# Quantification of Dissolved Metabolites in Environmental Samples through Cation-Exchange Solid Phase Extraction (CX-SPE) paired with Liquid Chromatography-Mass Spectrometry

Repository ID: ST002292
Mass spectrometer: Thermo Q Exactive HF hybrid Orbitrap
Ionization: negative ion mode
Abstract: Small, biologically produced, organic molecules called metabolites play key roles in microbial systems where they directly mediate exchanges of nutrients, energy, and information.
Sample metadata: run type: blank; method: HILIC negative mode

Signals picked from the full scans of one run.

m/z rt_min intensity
114.935 19.81 6.9e4
180.926 19.81 5.4e4
166.957 19.82 1.9e5
212.131 19.84 7.0e4
170.996 19.84 4.4e4
416.842 19.84 4.2e4
61.003 19.87 6.7e4
227.087 19.87 5.1e4
113.035 19.90 1.9e5
61.115 19.90 1.5e5
99.055 19.92 9.1e4
112.014 19.92 4.1e4
204.053 19.92 3.6e4
96.032 19.92 3.6e4
440.861 19.94 7.9e4
257.116 19.95 4.2e4
377.983 19.95 4.2e4
171.102 19.95 3.8e4
246.898 19.97 4.6e4
286.891 19.97 4.5e4
82.960 19.97 4.4e4
129.045 19.97 4.2e4
476.828 19.97 4.2e4
118.951 19.99 4.1e4
141.000 20.00 1.4e5
346.872 20.00 3.8e4
114.935 20.02 8.1e4
227.094 20.02 3.9e4
117.020 20.04 9.2e4
227.069 20.04 3.7e4
61.027 20.05 5.8e4
152.082 20.07 4.0e4
262.908 20.08 5.2e4
206.163 20.10 4.2e4
144.975 20.12 1.5e5
61.017 20.17 1.6e5
131.043 20.17 5.4e4
137.071 20.17 5.2e4
291.896 20.17 4.4e4
164.046 20.18 2.0e5
113.035 20.18 2.0e5
172.970 20.18 7.3e4
173.035 20.18 6.0e4
89.023 20.18 5.9e4
121.003 20.18 4.6e4
506.832 20.18 4.4e4
195.052 20.18 4.0e4
256.085 20.18 4.0e4
227.105 20.18 3.8e4
216.089 20.20 2.0e5
201.078 20.20 1.8e5
205.073 20.20 1.4e5
133.059 20.20 1.3e5
200.057 20.20 1.1e5
162.078 20.20 9.8e4
212.016 20.20 7.4e4
178.933 20.20 5.1e4
151.070 20.20 4.8e4
179.093 20.20 4.6e4
167.046 20.20 4.2e4
252.101 20.20 4.0e4
229.073 20.20 3.8e4
217.084 20.20 3.8e4
103.029 20.20 3.7e4
222.078 20.20 3.6e4
124.059 20.20 3.6e4
231.100 20.20 3.6e4
104.024 20.22 1.2e5
142.040 20.22 9.9e4
119.035 20.22 6.0e4
170.047 20.22 5.4e4
96.987 20.22 4.9e4
61.115 20.23 1.1e5
114.935 20.23 8.4e4
215.094 20.23 7.0e4
158.054 20.23 5.1e4
145.040 20.23 4.2e4
208.934 20.25 9.1e4
347.886 20.25 6.4e4
61.115 20.30 1.1e5
61.017 20.30 6.9e4
350.870 20.30 6.6e4
174.030 20.30 4.0e4
246.898 20.30 3.8e4
85.003 20.31 3.6e4
170.072 20.33 4.2e4
78.958 20.33 3.7e4
123.067 20.35 4.4e4
187.073 20.35 4.3e4
61.004 20.36 6.9e4
298.914 20.36 3.8e4
268.925 20.40 1.4e5
244.906 20.40 8.9e4
227.080 20.40 4.6e4
146.046 20.40 4.6e4
61.017 20.41 1.5e5
157.086 20.41 3.8e4
212.132 20.43 6.4e4
227.083 20.43 5.6e4
101.023 20.44 1.1e5
129.055 20.44 6.7e4
188.094 20.46 7.4e4
155.036 20.46 7.0e4
215.068 20.46 4.5e4
136.014 20.46 4.4e4
149.083 20.46 4.1e4
207.052 20.46 4.0e4
123.901 20.49 1.3e5
212.017 20.49 6.7e4
212.134 20.51 6.0e4
115.039 20.53 1.0e5
229.084 20.53 7.3e4
256.085 20.53 4.3e4
119.946 20.53 4.1e4
174.042 20.53 3.6e4
101.060 20.54 1.6e5
125.899 20.56 6.3e4
223.073 20.57 6.5e4
212.020 20.57 6.3e4
132.039 20.57 5.9e4
123.030 20.57 5.9e4
96.019 20.57 5.3e4
211.063 20.57 5.3e4
155.946 20.57 5.2e4
167.046 20.57 4.8e4
271.095 20.57 4.5e4
182.057 20.59 7.4e4
71.013 20.59 6.5e4
61.027 20.59 6.3e4
163.051 20.59 4.4e4
74.961 20.59 3.9e4
61.017 20.64 5.5e4
140.046 20.66 2.0e5
174.067 20.66 1.8e5
117.020 20.66 1.3e5
158.035 20.66 1.2e5
146.054 20.66 9.9e4
211.074 20.66 8.0e4
217.084 20.66 5.6e4
218.105 20.66 5.4e4
227.069 20.66 4.5e4
186.067 20.66 4.4e4
229.073 20.66 4.4e4
64.005 20.66 4.2e4
252.101 20.66 4.0e4
69.016 20.66 3.8e4
235.084 20.66 3.8e4
121.003 20.66 3.6e4
231.089 20.66 3.5e4
144.056 20.67 2.9e5
134.071 20.67 1.7e5
119.060 20.67 1.2e5
165.041 20.67 7.6e4
139.062 20.67 5.2e4
124.014 20.67 5.0e4
124.039 20.67 4.5e4
163.070 20.67 4.0e4
137.046 20.69 1.1e5
212.133 20.69 7.0e4
61.036 20.69 6.7e4
239.105 20.69 5.8e4
66.017 20.69 5.3e4
158.055 20.69 4.8e4
120.019 20.71 1.7e5
61.115 20.71 1.3e5
61.027 20.71 7.9e4
88.003 20.71 6.8e4
328.880 20.71 5.6e4
267.100 20.71 4.9e4
181.051 20.71 3.8e4
113.023 20.72 3.9e4
360.888 20.75 4.1e4
228.051 20.75 3.7e4
115.003 20.77 6.5e4
143.070 20.77 5.3e4
377.983 20.77 4.6e4
61.009 20.77 4.5e4
61.004 20.79 3.8e4
138.940 20.79 3.6e4
87.019 20.80 9.4e4
178.062 20.82 1.9e5
210.078 20.82 1.3e5
228.089 20.82 1.3e5
101.035 20.82 1.0e5
230.105 20.82 8.8e4
169.051 20.82 8.4e4
155.045 20.82 7.7e4
230.068 20.82 7.6e4
234.100 20.82 6.2e4
180.041 20.82 6.1e4
256.084 20.82 4.9e4
194.940 20.82 4.4e4
118.008 20.82 4.4e4
126.066 20.82 3.9e4
96.976 20.84 3.2e5
116.024 20.84 2.8e5
96.056 20.84 2.0e5
147.056 20.84 7.6e4
155.036 20.84 7.3e4
212.019 20.84 6.5e4
258.100 20.84 6.3e4
257.116 20.84 5.5e4
107.060 20.84 5.0e4
188.082 20.84 4.6e4
119.043 20.84 4.5e4
231.100 20.84 3.9e4
209.068 20.84 3.8e4
108.027 20.84 3.8e4
195.067 20.84 3.8e4
132.030 20.84 3.6e4
109.941 20.85 6.8e4
137.940 20.87 1.9e5
129.030 20.87 1.3e5
224.094 20.87 5.2e4
154.025 20.87 4.0e4
212.876 20.88 4.9e4
211.278 20.88 4.9e4
212.016 20.90 5.8e4
93.020 20.90 3.9e4
171.102 20.92 3.7e4
128.034 20.93 9.0e4
334.897 20.95 2.4e5
93.033 20.97 1.7e5
347.886 20.98 4.8e4
69.016 21.00 4.1e4
113.023 21.01 3.9e4
135.055 21.03 2.0e5
164.082 21.03 1.2e5
176.046 21.03 1.2e5
203.057 21.03 1.1e5
147.019 21.03 9.9e4
135.067 21.03 9.5e4
310.878 21.03 7.5e4
92.013 21.03 5.3e4
158.054 21.03 5.0e4
163.051 21.03 5.0e4
360.888 21.03 3.9e4
212.018 21.05 7.3e4
61.027 21.05 7.2e4
120.971 21.05 5.6e4
246.100 21.05 5.4e4
163.070 21.05 4.3e4
156.943 21.08 9.0e4
227.084 21.08 3.7e4
61.115 21.10 1.3e5
227.080 21.10 5.5e4
116.933 21.10 5.1e4
96.987 21.10 4.5e4
286.891 21.10 4.5e4
114.935 21.11 9.6e4
337.907 21.11 7.8e4
436.835 21.11 6.0e4
294.904 21.13 2.9e5
177.041 21.13 9.7e4
199.073 21.13 8.2e4
157.011 21.13 6.5e4
194.057 21.13 5.1e4
251.106 21.13 3.6e4
108.056 21.15 1.5e5
151.051 21.15 1.1e5
117.020 21.15 1.0e5
145.040 21.15 4.0e4
146.046 21.15 4.0e4
126.066 21.15 3.9e4
83.032 21.15 3.8e4
93.045 21.16 6.8e4
215.057 21.16 4.7e4
119.048 21.16 4.5e4
212.016 21.19 6.1e4
141.020 21.19 4.9e4
227.093 21.19 4.7e4
269.116 21.19 4.5e4
181.051 21.19 4.2e4
227.069 21.19 3.7e4
61.003 21.21 5.7e4
61.017 21.23 1.1e5
158.016 21.23 3.7e4
187.062 21.24 3.2e5
166.062 21.24 2.5e5
110.043 21.24 2.2e5
114.019 21.24 2.1e5
188.057 21.24 1.7e5
147.030 21.24 1.5e5
117.020 21.24 1.4e5
191.093 21.24 1.4e5
110.024 21.24 1.3e5
97.003 21.24 1.3e5
96.969 21.24 1.2e5
126.030 21.24 1.2e5
154.061 21.24 1.1e5
185.046 21.24 9.8e4
164.065 21.24 8.0e4
115.050 21.24 7.5e4
66.017 21.24 5.4e4
152.082 21.24 5.3e4
149.083 21.24 4.9e4
143.045 21.24 4.8e4
187.098 21.24 4.8e4
195.052 21.24 4.7e4
192.089 21.24 4.5e4
112.014 21.24 4.4e4
231.100 21.24 4.4e4
186.042 21.24 4.1e4
106.016 21.24 4.1e4
61.027 21.26 7.5e4
416.842 21.26 6.0e4
311.892 21.26 4.8e4
61.009 21.26 3.8e4
84.990 21.28 4.8e4
227.078 21.29 6.1e4
61.115 21.31 1.1e5
146.965 21.31 6.0e4
134.864 21.31 6.0e4
365.869 21.31 3.6e4
370.864 21.34 7.4e4
212.018 21.34 6.9e4
456.835 21.34 3.5e4
180.926 21.39 6.1e4
190.081 21.41 4.2e4
119.024 21.42 3.1e5
152.046 21.42 3.1e5
202.073 21.42 2.9e5
146.035 21.42 2.8e5
113.035 21.42 2.7e5
190.073 21.42 2.4e5
173.083 21.42 2.1e5
120.019 21.42 1.9e5
179.057 21.42 1.8e5
193.073 21.42 1.7e5
184.062 21.42 1.6e5
158.046 21.42 1.4e5
203.093 21.42 1.3e5
165.077 21.42 1.3e5
159.030 21.42 1.3e5
174.078 21.42 1.2e5
115.029 21.42 1.2e5
218.068 21.42 1.1e5
112.039 21.42 1.1e5
149.035 21.42 1.0e5
219.088 21.42 9.9e4
94.040 21.42 9.6e4
162.030 21.42 9.5e4
141.030 21.42 9.2e4
207.088 21.42 8.9e4
95.060 21.42 8.4e4
141.066 21.42 8.2e4
168.041 21.42 7.5e4
222.915 21.42 7.5e4
116.034 21.42 7.3e4
226.073 21.42 7.2e4
181.073 21.42 7.2e4
220.084 21.42 6.8e4
178.073 21.42 6.3e4
167.046 21.42 6.2e4
259.095 21.42 5.9e4
153.066 21.42 5.8e4
197.083 21.42 5.7e4
227.105 21.42 5.6e4
131.061 21.42 5.5e4
194.057 21.42 5.5e4
256.085 21.42 5.1e4
145.040 21.42 4.9e4
146.046 21.42 4.8e4
186.067 21.42 4.5e4
174.042 21.42 4.5e4
196.072 21.42 4.4e4
93.018 21.42 4.3e4
224.094 21.42 4.3e4
165.066 21.42 4.2e4
170.072 21.42 4.2e4
103.029 21.42 4.1e4
204.053 21.42 4.0e4
242.069 21.42 3.8e4
258.100 21.42 3.7e4
201.089 21.42 3.6e4
110.071 21.42 3.6e4
180.077 21.44 1.0e5
204.089 21.44 1.0e5
232.084 21.44 9.5e4
168.077 21.44 6.7e4
138.066 21.45 3.2e5
161.046 21.45 3.0e5
173.046 21.45 2.7e5
133.040 21.45 2.6e5
150.030 21.45 2.5e5
139.050 21.45 2.1e5
67.029 21.45 2.1e5
127.050 21.45 2.1e5
100.039 21.45 2.0e5
84.019 21.45 1.9e5
138.030 21.45 1.8e5
98.035 21.45 1.7e5
151.062 21.45 1.3e5
160.062 21.45 1.3e5
243.100 21.45 9.0e4
153.030 21.45 8.4e4
242.105 21.45 7.6e4
190.062 21.45 7.4e4
244.084 21.45 6.9e4
122.071 21.45 6.8e4
